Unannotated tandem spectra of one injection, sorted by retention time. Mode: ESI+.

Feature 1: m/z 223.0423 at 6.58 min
BIG PEAKS: 190.9759 / 207.0090 / 208.9890 | MID-SIZE PEAKS: 169.0079 / 191.9754 / 192.9755 / 196.9535 / 208.0078 / 209.9885 / 210.9879

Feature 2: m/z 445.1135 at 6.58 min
BIG PEAKS: 167.0275 / 443.3280 | MID-SIZE PEAKS: 73.0029 / 149.0143 / 225.0206 / 284.9937 / 341.0040 / 342.9856 / 359.0177 / 361.0151

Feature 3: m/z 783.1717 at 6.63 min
BIG PEAKS: 783.1704 | SMALL PEAKS: 223.0420 / 299.0498 / 301.0444 / 355.0586 / 356.0577 / 357.0566 / 633.1511 / 634.1540 / 781.5406

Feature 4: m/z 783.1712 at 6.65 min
BIG PEAKS: 783.1711 | SMALL PEAKS: 223.0435 / 299.0475 / 355.0587 / 356.0632 / 357.0569 / 393.2866 / 633.1489 / 781.1852 / 781.5335

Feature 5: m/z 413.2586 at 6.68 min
BIG PEAKS: 188.9897 / 301.1266 / 413.2585 | MID-SIZE PEAKS: 104.9562 / 166.9787 / 170.9785 / 184.8648 / 302.1297 / 329.2309 | SMALL PEAKS: 411.3287

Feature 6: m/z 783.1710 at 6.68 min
BIG PEAKS: 783.1693 | MID-SIZE PEAKS: 393.2886 / 413.2571 | SMALL PEAKS: 228.9610 / 299.0474 / 355.0571 / 356.0611 / 357.0583 / 394.2948 / 414.2595

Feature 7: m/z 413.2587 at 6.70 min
BIG PEAKS: 188.9902 / 301.1271 / 413.2582 | MID-SIZE PEAKS: 104.9566 / 166.9793 / 170.9765 / 184.8647 / 302.1323 | SMALL PEAKS: 189.9954 / 411.3105

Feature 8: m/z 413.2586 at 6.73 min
BIG PEAKS: 188.9903 / 301.1263 / 413.2577 | MID-SIZE PEAKS: 104.9549 / 166.9797 / 170.9778 / 184.8637 / 302.1241 / 329.2310 | SMALL PEAKS: 82.9043

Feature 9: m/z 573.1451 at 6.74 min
BIG PEAKS: 573.1450 | MID-SIZE PEAKS: 184.8636 / 237.0597 / 239.0584 / 299.0456 / 301.0436 / 413.2596 | SMALL PEAKS: 104.9561 / 238.0581 / 357.0587

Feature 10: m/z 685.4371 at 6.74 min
BIG PEAKS: 685.4370 | SMALL PEAKS: 149.0149 / 167.0295 / 225.0212 / 239.0737 / 299.0446 / 355.0608 / 359.0180 / 429.0824 / 519.2609

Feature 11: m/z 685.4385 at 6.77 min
BIG PEAKS: 685.4367 | SMALL PEAKS: 167.0266 / 225.0215 / 239.0751 / 341.0060 / 355.0607 / 359.0170 / 429.0826 / 519.2570 / 520.2570

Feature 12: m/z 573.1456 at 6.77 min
BIG PEAKS: 104.9552 / 176.0393 / 184.8654 / 186.9686 / 573.1484 | MID-SIZE PEAKS: 329.2296 / 345.1916 / 413.2609 / 571.2125 / 571.4244

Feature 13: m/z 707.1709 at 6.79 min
BIG PEAKS: 707.1702 | SMALL PEAKS: 223.0433 / 299.0485 / 300.0469 / 301.0441 / 355.0588 / 356.0601 / 357.0559 / 359.0173 / 361.0168

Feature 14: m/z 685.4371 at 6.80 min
BIG PEAKS: 685.4367 | MID-SIZE PEAKS: 299.0483 / 355.0570 / 359.0164 / 519.2575 | SMALL PEAKS: 223.0424 / 239.0754 / 284.9938 / 360.0184 / 429.0807

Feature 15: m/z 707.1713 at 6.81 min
BIG PEAKS: 707.1708 | SMALL PEAKS: 223.0424 / 284.9938 / 299.0471 / 301.0463 / 355.0591 / 356.0597 / 357.0581 / 359.0169 / 361.0156

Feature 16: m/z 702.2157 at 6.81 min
BIG PEAKS: 223.0422 / 284.9939 / 299.0470 / 355.0586 / 356.0601 / 359.0177 | MID-SIZE PEAKS: 225.0222 / 357.0565 / 371.0906 / 429.0810

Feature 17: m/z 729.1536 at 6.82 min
BIG PEAKS: 285.0223 / 467.0965 / 468.0968 / 541.1179 / 542.1178 | MID-SIZE PEAKS: 210.9966 / 286.0235 / 469.0945 / 543.1166 / 685.4365

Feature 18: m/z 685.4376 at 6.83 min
BIG PEAKS: 685.4368 | MID-SIZE PEAKS: 223.0427 / 225.0222 / 284.9945 / 299.0469 / 355.0601 / 356.0561 / 359.0178 / 360.0175 / 429.0796

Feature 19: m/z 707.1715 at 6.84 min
BIG PEAKS: 707.1710 | SMALL PEAKS: 223.0427 / 284.9940 / 299.0478 / 301.0450 / 355.0593 / 356.0599 / 357.0572 / 359.0182 / 361.0160

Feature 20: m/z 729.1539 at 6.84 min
BIG PEAKS: 285.0223 / 467.0965 / 468.0974 / 541.1182 / 542.1193 | MID-SIZE PEAKS: 210.9966 / 286.0231 / 359.0464 / 469.0959 / 543.1169

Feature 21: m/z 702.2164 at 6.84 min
BIG PEAKS: 223.0426 / 284.9943 / 299.0475 / 355.0591 / 356.0594 / 359.0176 | MID-SIZE PEAKS: 225.0228 / 357.0567 / 371.0918 / 429.0817

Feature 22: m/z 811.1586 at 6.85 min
BIG PEAKS: 285.0221 / 467.0961 / 468.0983 / 469.0945 / 541.1194 / 542.1215 / 729.1525 | MID-SIZE PEAKS: 529.0741 / 543.1147 / 751.1360

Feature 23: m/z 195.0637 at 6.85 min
BIG PEAKS: 138.0350 | MID-SIZE PEAKS: 83.0190 / 110.0349 / 123.0088 / 195.0642 | SMALL PEAKS: 139.0365

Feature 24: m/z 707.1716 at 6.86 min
BIG PEAKS: 707.1714 | SMALL PEAKS: 223.0427 / 284.9948 / 299.0481 / 301.0457 / 355.0595 / 356.0602 / 357.0574 / 359.0179 / 361.0168

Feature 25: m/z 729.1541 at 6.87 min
BIG PEAKS: 285.0226 / 467.0969 / 468.0975 / 541.1187 / 542.1192 | MID-SIZE PEAKS: 210.9967 / 286.0234 / 359.0459 / 469.0960 / 543.1176

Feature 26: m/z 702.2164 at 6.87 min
BIG PEAKS: 223.0427 / 284.9944 / 299.0475 / 355.0592 / 356.0600 / 359.0180 | MID-SIZE PEAKS: 225.0228 / 357.0576 / 371.0910 / 429.0821

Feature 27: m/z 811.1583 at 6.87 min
BIG PEAKS: 285.0221 / 467.0966 / 468.0979 / 541.1192 / 542.1182 | MID-SIZE PEAKS: 455.0535 / 469.0965 / 529.0726 / 729.1522 / 751.1335

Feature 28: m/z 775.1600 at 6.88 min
BIG PEAKS: 285.0227 / 467.0970 / 468.0974 / 541.1188 / 542.1200 / 707.1714 / 708.1732 / 709.1703 | MID-SIZE PEAKS: 469.0957 / 543.1179

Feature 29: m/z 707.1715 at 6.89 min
BIG PEAKS: 707.1710 | SMALL PEAKS: 223.0424 / 284.9939 / 299.0474 / 301.0454 / 355.0593 / 356.0599 / 357.0574 / 359.0182 / 361.0163

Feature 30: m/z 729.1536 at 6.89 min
BIG PEAKS: 285.0226 / 467.0969 / 468.0976 / 541.1185 / 542.1191 | MID-SIZE PEAKS: 210.9967 / 286.0234 / 359.0464 / 469.0952 / 543.1168

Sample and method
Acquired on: impact HD
Run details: run type: blank
Project: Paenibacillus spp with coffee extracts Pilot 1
